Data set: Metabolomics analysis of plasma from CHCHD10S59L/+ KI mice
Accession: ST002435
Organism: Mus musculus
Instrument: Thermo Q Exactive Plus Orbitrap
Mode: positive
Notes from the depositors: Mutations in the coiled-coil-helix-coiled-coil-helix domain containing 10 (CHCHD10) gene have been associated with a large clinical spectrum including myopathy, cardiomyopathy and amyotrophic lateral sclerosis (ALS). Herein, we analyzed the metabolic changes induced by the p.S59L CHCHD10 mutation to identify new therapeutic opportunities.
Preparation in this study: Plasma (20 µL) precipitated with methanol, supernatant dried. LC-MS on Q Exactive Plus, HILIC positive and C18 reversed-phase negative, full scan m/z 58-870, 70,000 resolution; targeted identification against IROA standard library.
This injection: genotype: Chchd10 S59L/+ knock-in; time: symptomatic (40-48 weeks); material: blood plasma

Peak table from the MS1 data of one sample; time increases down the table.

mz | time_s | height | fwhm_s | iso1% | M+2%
366.374 | 72 | 1.8e6 | 2 | 29 | -
413.245 | 72 | 1.7e6 | 3 | - | -
325.238 | 72 | 1.2e6 | 2 | - | -
309.207 | 72 | 1.2e6 | 3 | - | -
251.201 | 72 | 1.0e6 | 3 | - | -
438.396 | 72 | 9.2e5 | 3 | - | -
343.228 | 72 | 8.6e5 | 2 | - | -
354.265 | 72 | 8.2e5 | 3 | - | -
450.431 | 72 | 7.5e5 | 2 | - | -
171.117 | 72 | 7.3e5 | 2 | - | -
187.112 | 72 | 7.1e5 | 5 | - | -
431.384 | 72 | 7.0e5 | 2 | - | -
392.390 | 72 | 5.9e5 | 2 | - | -
179.107 | 72 | 5.3e5 | 4 | - | -
440.411 | 72 | 4.6e5 | 1 | - | -
675.679 | 72 | 4.4e5 | 2 | - | -
241.196 | 72 | 4.1e5 | 6 | - | -
399.194 | 72 | 3.5e5 | 2 | - | -
116.053 | 72 | 1.6e6 | 3 | - | -
321.316 | 72 | 1.5e6 | 3 | - | -
254.212 | 72 | 1.4e6 | 3 | - | -
83.086 | 72 | 1.2e6 | 3 | - | -
454.391 | 72 | 1.1e6 | 4 | - | -
359.223 | 72 | 1.1e6 | 3 | - | -
256.228 | 72 | 1.1e6 | 2 | - | -
425.383 | 72 | 9.7e5 | 3 | - | -
299.201 | 72 | 9.5e5 | 8 | - | -
245.175 | 72 | 9.1e5 | 2 | - | -
272.223 | 72 | 7.7e5 | 2 | - | -
420.385 | 72 | 7.3e5 | 3 | - | -
516.297 | 72 | 7.0e5 | 2 | - | -
237.185 | 72 | 6.3e5 | 3 | - | -
394.406 | 72 | 5.8e5 | 3 | - | -
399.148 | 72 | 5.3e5 | 2 | - | -
436.379 | 72 | 5.2e5 | 1 | - | -
167.107 | 72 | 4.9e5 | 3 | - | -
408.385 | 72 | 2.1e6 | 4 | - | -
330.265 | 72 | 2.0e6 | 4 | - | -
214.181 | 72 | 1.6e6 | 3 | - | -
224.165 | 72 | 1.2e6 | 3 | - | -
242.176 | 72 | 1.2e6 | 2 | - | -
207.138 | 72 | 9.8e5 | 3 | - | -
394.369 | 72 | 9.0e5 | 2 | - | -
326.343 | 72 | 7.5e5 | 2 | - | -
361.332 | 72 | 6.0e5 | 2 | - | -
59.036 | 72 | 4.4e5 | 2 | - | -
298.312 | 72 | 1.9e6 | 3 | - | -
406.369 | 72 | 1.8e6 | 4 | - | -
523.248 | 72 | 1.1e6 | 4 | - | -
123.081 | 72 | 1.1e6 | 3 | - | -
250.144 | 72 | 1.0e6 | 2 | - | -
59.037 | 72 | 1.0e6 | 4 | - | -
396.385 | 72 | 1.0e6 | 3 | - | -
380.353 | 72 | 9.8e5 | 4 | - | -
225.149 | 72 | 9.4e5 | 2 | - | -
508.276 | 72 | 6.6e5 | 3 | - | -
127.112 | 73 | 1.7e6 | 1 | - | -
407.303 | 73 | 1.1e6 | 2 | - | -
227.165 | 73 | 1.0e6 | 3 | - | -
240.097 | 73 | 8.3e5 | 1 | - | -
377.200 | 73 | 7.4e5 | 2 | - | -
414.248 | 73 | 5.4e5 | 3 | - | -
591.584 | 73 | 4.6e5 | 1 | - | -
238.100 | 73 | 1.7e6 | 3 | - | -
520.510 | 73 | 1.5e6 | 3 | 46 | -
267.260 | 73 | 1.3e6 | 3 | - | -
210.157 | 73 | 1.2e6 | 2 | - | -
403.349 | 73 | 9.4e5 | 2 | - | -
164.152 | 73 | 7.1e5 | 3 | - | -
593.599 | 73 | 6.5e5 | 2 | - | -
72.044 | 73 | 6.0e5 | 2 | - | -
282.653 | 73 | 5.9e5 | 1 | - | -
213.205 | 73 | 1.2e6 | 1 | - | -
94.074 | 73 | 1.0e6 | 4 | - | -
438.359 | 73 | 8.8e5 | 4 | - | -
277.181 | 73 | 7.9e5 | 3 | - | -
270.280 | 73 | 2.1e6 | 3 | - | -
59.037 | 73 | 2.1e6 | 3 | - | -
181.123 | 73 | 1.7e6 | 4 | - | -
210.186 | 73 | 1.4e6 | 8 | - | -
180.139 | 73 | 1.1e6 | 4 | - | -
366.338 | 73 | 1.1e6 | 2 | - | -
325.322 | 73 | 1.0e6 | 2 | - | -
99.081 | 73 | 1.0e6 | 6 | - | -
281.906 | 73 | 9.1e5 | 2 | - | -
426.359 | 73 | 8.8e5 | 3 | - | -
452.375 | 73 | 8.8e5 | 4 | - | -
132.081 | 73 | 8.7e5 | 3 | - | -
335.295 | 73 | 8.2e5 | 3 | - | -
151.076 | 73 | 7.7e5 | 5 | - | -
213.149 | 73 | 6.0e5 | 5 | - | -
99.045 | 73 | 5.5e5 | 4 | - | -
139.112 | 74 | 2.0e6 | 2 | - | -
143.107 | 74 | 1.9e6 | 4 | - | -
370.333 | 74 | 1.8e6 | 3 | - | -
368.317 | 74 | 1.5e6 | 5 | - | -
502.289 | 74 | 1.3e6 | 2 | - | -
535.521 | 74 | 1.2e6 | 2 | - | -
165.164 | 74 | 1.2e6 | 6 | - | -
337.330 | 74 | 1.2e6 | 2 | - | -
65.039 | 74 | 1.1e6 | 3 | - | -
367.249 | 74 | 1.0e6 | 4 | - | -
740.737 | 74 | 9.3e5 | 5 | - | -
100.113 | 74 | 9.2e5 | 3 | - | -
168.102 | 74 | 9.1e5 | 2 | - | -
195.175 | 74 | 8.9e5 | 3 | - | -
468.390 | 74 | 8.5e5 | 4 | - | -
133.065 | 74 | 8.5e5 | 3 | - | -
71.085 | 74 | 8.4e5 | 6 | - | -
85.102 | 74 | 5.8e5 | 2 | - | -
126.092 | 74 | 1.2e6 | 2 | - | -
213.168 | 74 | 1.2e6 | 2 | - | -
69.034 | 74 | 6.6e5 | 6 | - | -
70.695 | 74 | 5.4e5 | 3 | - | -
422.364 | 74 | 1.6e6 | 3 | - | -
585.522 | 74 | 1.3e6 | 2 | - | -
112.076 | 74 | 1.3e6 | 5 | - | -
331.191 | 74 | 1.2e6 | 12 | - | -
382.333 | 74 | 1.1e6 | 2 | - | -
159.117 | 74 | 1.0e6 | 17 | - | -
356.317 | 74 | 1.0e6 | 3 | - | -
249.170 | 74 | 9.6e5 | 5 | - | -
186.113 | 74 | 8.0e5 | 3 | - | -
361.307 | 74 | 7.5e5 | 2 | - | -
77.039 | 74 | 6.6e5 | 2 | - | -
199.153 | 74 | 5.5e5 | 2 | - | -
432.239 | 75 | 2.0e6 | 3 | - | -
211.157 | 75 | 1.7e6 | 3 | - | -
487.310 | 75 | 1.6e6 | 2 | - | -
110.097 | 75 | 1.6e6 | 3 | - | -
177.164 | 75 | 1.5e6 | 7 | - | -
610.525 | 75 | 1.4e6 | 3 | - | -
211.145 | 75 | 1.3e6 | 3 | - | -
307.264 | 75 | 1.1e6 | 1 | - | -
140.107 | 75 | 1.1e6 | 3 | - | -
199.189 | 75 | 1.0e6 | 5 | - | -
451.391 | 75 | 1.0e6 | 2 | - | -
308.296 | 75 | 9.8e5 | 4 | - | -
331.131 | 75 | 8.2e5 | 1 | - | -
137.133 | 75 | 1.7e6 | 6 | - | -
657.507 | 75 | 1.5e6 | 2 | - | -
312.290 | 75 | 1.4e6 | 4 | - | -
373.202 | 75 | 1.2e6 | 5 | - | -
740.770 | 75 | 1.0e6 | 2 | - | -
375.218 | 75 | 9.7e5 | 3 | - | -
408.239 | 75 | 9.6e5 | 4 | - | -
106.074 | 75 | 9.2e5 | 8 | - | -
368.244 | 75 | 8.6e5 | 8 | - | -
238.217 | 75 | 7.1e5 | 4 | - | -
71.086 | 75 | 1.7e6 | 5 | - | -
83.050 | 75 | 1.6e6 | 4 | - | -
86.061 | 75 | 1.5e6 | 5 | - | -
350.306 | 75 | 1.4e6 | 3 | - | -
511.521 | 75 | 1.4e6 | 2 | - | -
300.254 | 75 | 1.3e6 | 4 | - | -
69.069 | 75 | 8.3e5 | 6 | - | -
249.106 | 75 | 1.2e6 | 6 | - | -
682.446 | 75 | 1.0e6 | 2 | - | -
225.197 | 75 | 9.3e5 | 2 | - | -
357.207 | 75 | 7.8e5 | 7 | - | -
112.084 | 75 | 7.8e5 | 3 | - | -
207.175 | 75 | 7.7e5 | 5 | - | -
609.522 | 76 | 1.9e6 | 3 | - | -
219.211 | 76 | 1.6e6 | 4 | - | -
366.301 | 76 | 1.5e6 | 4 | - | -
80.050 | 76 | 1.3e6 | 5 | - | -
414.323 | 76 | 1.0e6 | 3 | - | -
322.275 | 76 | 1.0e6 | 4 | - | -
179.180 | 76 | 9.1e5 | 5 | - | -
459.279 | 76 | 2.1e6 | 3 | - | -
265.217 | 76 | 2.0e6 | 3 | - | -
246.230 | 76 | 1.7e6 | 5 | - | -
151.148 | 76 | 1.6e6 | 6 | - | -
319.285 | 76 | 1.4e6 | 3 | - | -
285.263 | 76 | 1.4e6 | 4 | - | -
607.505 | 76 | 1.4e6 | 2 | - | -
167.143 | 76 | 1.3e6 | 5 | - | -
437.412 | 76 | 1.3e6 | 2 | - | -
72.285 | 76 | 1.1e6 | 2 | - | -
249.222 | 76 | 8.5e5 | 5 | - | -
151.097 | 76 | 8.4e5 | 3 | - | -
308.259 | 76 | 7.7e5 | 4 | - | -
340.286 | 76 | 7.6e5 | 6 | - | -
336.312 | 76 | 7.5e5 | 2 | - | -
189.164 | 76 | 7.3e5 | 7 | - | -
179.143 | 76 | 2.2e6 | 6 | - | -
593.526 | 76 | 9.1e5 | 3 | - | -
334.215 | 76 | 9.1e5 | 3 | - | -
517.321 | 76 | 7.6e5 | 2 | - | -
122.105 | 76 | 5.9e5 | 2 | - | -
257.191 | 76 | 4.8e5 | 3 | - | -
266.249 | 77 | 1.7e6 | 4 | - | -
146.060 | 77 | 1.5e6 | 4 | - | -
264.233 | 77 | 1.0e6 | 2 | - | -
224.084 | 77 | 9.7e5 | 3 | - | -
209.055 | 77 | 9.5e5 | 2 | - | -
236.094 | 77 | 7.7e5 | 1 | - | -
127.076 | 77 | 4.0e5 | 4 | - | -
294.128 | 77 | 2.1e6 | 3 | - | -
252.079 | 77 | 1.7e6 | 3 | - | -
256.228 | 77 | 1.6e6 | 2 | - | -
291.254 | 77 | 1.5e6 | 3 | - | -
272.259 | 77 | 1.4e6 | 6 | - | -
322.159 | 77 | 1.1e6 | 2 | - | -
299.269 | 77 | 1.1e6 | 3 | - | -
308.280 | 77 | 9.5e5 | 2 | - | -
125.016 | 77 | 9.5e5 | 2 | - | -
316.225 | 77 | 8.6e5 | 3 | - | -
424.234 | 77 | 8.5e5 | 3 | - | -
121.065 | 77 | 6.7e5 | 9 | - | -
319.227 | 77 | 6.2e5 | 2 | - | -
368.280 | 77 | 5.0e5 | 1 | - | -
280.228 | 77 | 2.2e6 | 4 | 24 | -
253.217 | 77 | 1.9e6 | 3 | - | -
298.238 | 77 | 1.8e6 | 4 | - | -
332.221 | 77 | 1.6e6 | 5 | - | -
219.175 | 77 | 1.5e6 | 2 | - | -
498.290 | 77 | 1.4e6 | 2 | - | -
235.206 | 77 | 1.4e6 | 3 | - | -
247.206 | 77 | 1.3e6 | 5 | - | -
266.095 | 77 | 1.3e6 | 3 | - | -
300.290 | 77 | 1.2e6 | 3 | - | -
338.270 | 77 | 1.1e6 | 4 | - | -
408.370 | 77 | 9.4e5 | 3 | - | -
307.239 | 77 | 8.4e5 | 3 | - | -
364.252 | 77 | 8.4e5 | 2 | - | -
378.162 | 77 | 8.2e5 | 2 | - | -
384.239 | 77 | 7.8e5 | 5 | - | -
252.233 | 77 | 7.5e5 | 3 | - | -
327.302 | 77 | 7.3e5 | 3 | - | -
403.216 | 77 | 7.0e5 | 2 | - | -
375.156 | 77 | 5.5e5 | 2 | - | -
391.213 | 77 | 4.8e5 | 1 | - | -
271.228 | 77 | 1.3e6 | 3 | - | -
354.265 | 77 | 8.6e5 | 3 | - | -
267.160 | 77 | 7.6e5 | 5 | - | -
605.490 | 77 | 6.0e5 | 2 | - | -
272.223 | 77 | 5.6e5 | 3 | - | -
201.164 | 77 | 5.6e5 | 2 | - | -
191.180 | 78 | 1.8e6 | 3 | - | -
354.301 | 78 | 1.4e6 | 2 | - | -
480.279 | 78 | 1.2e6 | 2 | - | -
508.328 | 78 | 1.2e6 | 3 | - | -
172.170 | 78 | 1.1e6 | 3 | - | -
224.201 | 78 | 1.0e6 | 7 | - | -
315.197 | 78 | 6.6e5 | 2 | - | -
217.196 | 78 | 6.3e5 | 3 | - | -
348.151 | 78 | 6.2e5 | 2 | - | -
367.212 | 78 | 5.6e5 | 4 | - | -
253.144 | 78 | 5.4e5 | 3 | - | -
209.073 | 78 | 5.3e5 | 2 | - | -
347.186 | 78 | 3.6e5 | 2 | - | -
236.201 | 78 | 1.5e6 | 3 | - | -
433.380 | 78 | 1.5e6 | 4 | 33 | -
483.381 | 78 | 1.4e6 | 5 | - | -
258.207 | 78 | 1.2e6 | 3 | - | -
144.983 | 78 | 1.2e6 | 3 | - | -
362.167 | 78 | 8.5e5 | 2 | - | -
338.100 | 78 | 8.0e5 | 3 | - | -
251.201 | 78 | 7.7e5 | 4 | - | -
283.203 | 78 | 7.5e5 | 2 | - | -
405.192 | 78 | 5.9e5 | 6 | - | -
225.186 | 78 | 5.8e5 | 2 | - | -
422.384 | 78 | 5.5e5 | 2 | - | -
268.191 | 78 | 1.6e6 | 3 | - | -
223.170 | 78 | 1.5e6 | 3 | - | -
291.217 | 78 | 1.0e6 | 4 | - | -
251.139 | 78 | 1.0e6 | 1 | - | -
484.328 | 78 | 7.9e5 | 3 | - | -
340.250 | 78 | 7.3e5 | 4 | - | -
639.496 | 78 | 6.9e5 | 3 | - | -
386.255 | 78 | 6.6e5 | 4 | - | -
187.149 | 78 | 5.3e5 | 2 | - | -
324.135 | 78 | 4.9e5 | 2 | - | -
251.103 | 79 | 2.1e6 | 3 | - | -
214.156 | 79 | 1.8e6 | 4 | - | -
452.396 | 79 | 1.7e6 | 3 | - | -
391.179 | 79 | 1.3e6 | 5 | - | -
274.181 | 79 | 1.2e6 | 3 | - | -
511.412 | 79 | 1.2e6 | 2 | - | -
224.092 | 79 | 8.9e5 | 2 | - | -
623.501 | 79 | 7.8e5 | 3 | - | -
285.124 | 79 | 7.6e5 | 3 | - | -
274.217 | 79 | 7.4e5 | 6 | - | -
460.328 | 79 | 6.1e5 | 2 | - | -
146.981 | 79 | 6.1e5 | 3 | - | -
313.192 | 79 | 5.9e5 | 2 | - | -
205.159 | 79 | 5.8e5 | 4 | - | -
222.186 | 79 | 5.2e5 | 2 | - | -
251.086 | 79 | 2.1e6 | 3 | - | -
284.223 | 79 | 1.7e6 | 4 | - | -
266.212 | 79 | 1.4e6 | 3 | - | -
359.328 | 79 | 1.4e6 | 3 | 35 | -
324.254 | 79 | 1.2e6 | 3 | - | -
158.154 | 79 | 1.1e6 | 5 | - | -
421.380 | 79 | 1.1e6 | 2 | - | -
390.222 | 79 | 1.0e6 | 3 | - | -
244.228 | 79 | 9.1e5 | 3 | - | -
178.100 | 79 | 9.0e5 | 2 | - | -
342.229 | 79 | 8.7e5 | 4 | - | -
322.239 | 79 | 6.9e5 | 3 | - | -
355.213 | 79 | 6.7e5 | 2 | - | -
443.336 | 79 | 6.5e5 | 2 | - | -
223.989 | 79 | 6.4e5 | 5 | - | -
248.165 | 79 | 5.8e5 | 2 | - | -
165.091 | 79 | 5.6e5 | 10 | - | -
256.119 | 79 | 5.4e5 | 1 | - | -
207.102 | 79 | 5.3e5 | 4 | - | -
132.066 | 79 | 4.7e5 | 2 | - | -
235.170 | 79 | 4.3e5 | 3 | - | -
366.228 | 79 | 3.4e5 | 2 | - | -
296.223 | 79 | 1.7e6 | 2 | - | -
242.176 | 79 | 1.5e6 | 3 | - | -
207.123 | 79 | 1.4e6 | 2 | - | -
344.244 | 79 | 1.2e6 | 5 | - | -
217.155 | 79 | 1.2e6 | 2 | - | -
238.181 | 79 | 8.2e5 | 4 | - | -
373.307 | 79 | 7.5e5 | 5 | - | -
186.113 | 79 | 6.8e5 | 3 | - | -
290.176 | 79 | 6.7e5 | 2 | - | -
282.207 | 79 | 6.1e5 | 5 | - | -
690.554 | 79 | 5.5e5 | 2 | - | -
231.211 | 79 | 5.5e5 | 4 | - | -
353.281 | 79 | 5.2e5 | 3 | - | -
381.349 | 79 | 5.0e5 | 1 | - | -
194.154 | 79 | 4.7e5 | 4 | - | -
280.092 | 79 | 4.6e5 | 1 | - | -
353.233 | 79 | 3.8e5 | 2 | - | -
139.123 | 79 | 3.8e5 | 5 | - | -
259.206 | 79 | 2.1e6 | 3 | 26 | -
222.069 | 79 | 9.9e5 | 3 | - | -
197.154 | 79 | 9.9e5 | 2 | - | -
343.166 | 79 | 6.5e5 | 2 | - | -
338.234 | 79 | 6.3e5 | 4 | - | -
252.160 | 79 | 4.8e5 | 5 | - | -
371.292 | 79 | 4.6e5 | 2 | - | -
298.166 | 79 | 4.0e5 | 3 | - | -
284.186 | 79 | 3.2e5 | 3 | - | -
421.354 | 80 | 1.5e6 | 3 | - | -
278.095 | 80 | 1.5e6 | 3 | - | -
185.165 | 80 | 1.2e6 | 2 | - | -
230.176 | 80 | 1.0e6 | 3 | - | -
423.396 | 80 | 9.8e5 | 2 | - | -
236.084 | 80 | 9.1e5 | 3 | - | -
540.235 | 80 | 7.6e5 | 3 | - | -
177.047 | 80 | 7.2e5 | 2 | - | -
407.174 | 80 | 6.3e5 | 2 | - | -
249.186 | 80 | 5.3e5 | 3 | - | -
221.154 | 80 | 5.2e5 | 3 | - | -
207.139 | 80 | 5.1e5 | 3 | - | -
237.124 | 80 | 4.4e5 | 4 | - | -
124.087 | 80 | 4.3e5 | 5 | - | -
509.396 | 80 | 3.8e5 | 2 | - | -
199.181 | 80 | 3.7e5 | 1 | - | -
260.165 | 80 | 3.7e5 | 1 | - | -
334.236 | 80 | 1.9e6 | 4 | - | -
315.135 | 80 | 1.8e6 | 3 | - | -
180.175 | 80 | 1.7e6 | 2 | - | -
182.986 | 80 | 1.6e6 | 4 | - | -
336.252 | 80 | 1.1e6 | 5 | - | -
451.392 | 80 | 9.5e5 | 5 | - | -
208.170 | 80 | 9.0e5 | 2 | - | -
224.165 | 80 | 9.0e5 | 3 | - | -
141.959 | 80 | 8.7e5 | 6 | - | -
227.140 | 80 | 7.8e5 | 1 | - | -
407.338 | 80 | 7.4e5 | 3 | - | -
243.088 | 80 | 6.5e5 | 1 | - | -
469.402 | 80 | 5.2e5 | 1 | - | -
197.118 | 80 | 5.2e5 | 6 | - | -
466.411 | 80 | 5.2e5 | 2 | - | -
295.203 | 80 | 4.8e5 | 3 | - | -
264.160 | 80 | 4.5e5 | 3 | - | -
238.081 | 80 | 3.6e5 | 2 | - | -
453.407 | 80 | 1.4e6 | 2 | 28 | -
201.160 | 80 | 5.6e5 | 2 | - | -
350.232 | 80 | 5.1e5 | 5 | - | -
338.281 | 80 | 5.0e5 | 2 | - | -
223.134 | 80 | 5.0e5 | 2 | - | -
130.123 | 80 | 4.8e5 | 1 | - | -
221.118 | 80 | 4.7e5 | 3 | - | -
700.575 | 80 | 4.5e5 | 1 | - | -
348.216 | 80 | 4.3e5 | 2 | - | -
139.988 | 80 | 4.2e5 | 3 | - | -
237.149 | 80 | 3.9e5 | 3 | - | -
184.986 | 80 | 3.8e5 | 2 | - | -
298.202 | 80 | 3.5e5 | 2 | - | -
201.106 | 80 | 2.1e6 | 2 | - | -
499.376 | 80 | 1.9e6 | 2 | 31 | -
305.187 | 80 | 1.0e6 | 3 | - | -
268.074 | 80 | 9.9e5 | 2 | - | -
201.149 | 80 | 8.0e5 | 3 | - | -
166.087 | 80 | 8.0e5 | 7 | - | -
361.343 | 80 | 6.0e5 | 1 | - | -
277.192 | 80 | 5.1e5 | 3 | - | -
309.182 | 80 | 4.4e5 | 2 | - | -
223.053 | 80 | 3.9e5 | 2 | - | -
113.964 | 80 | 3.9e5 | 4 | - | -
280.192 | 80 | 3.5e5 | 2 | - | -
205.123 | 80 | 3.4e5 | 3 | - | -
256.191 | 81 | 1.5e6 | 4 | - | -
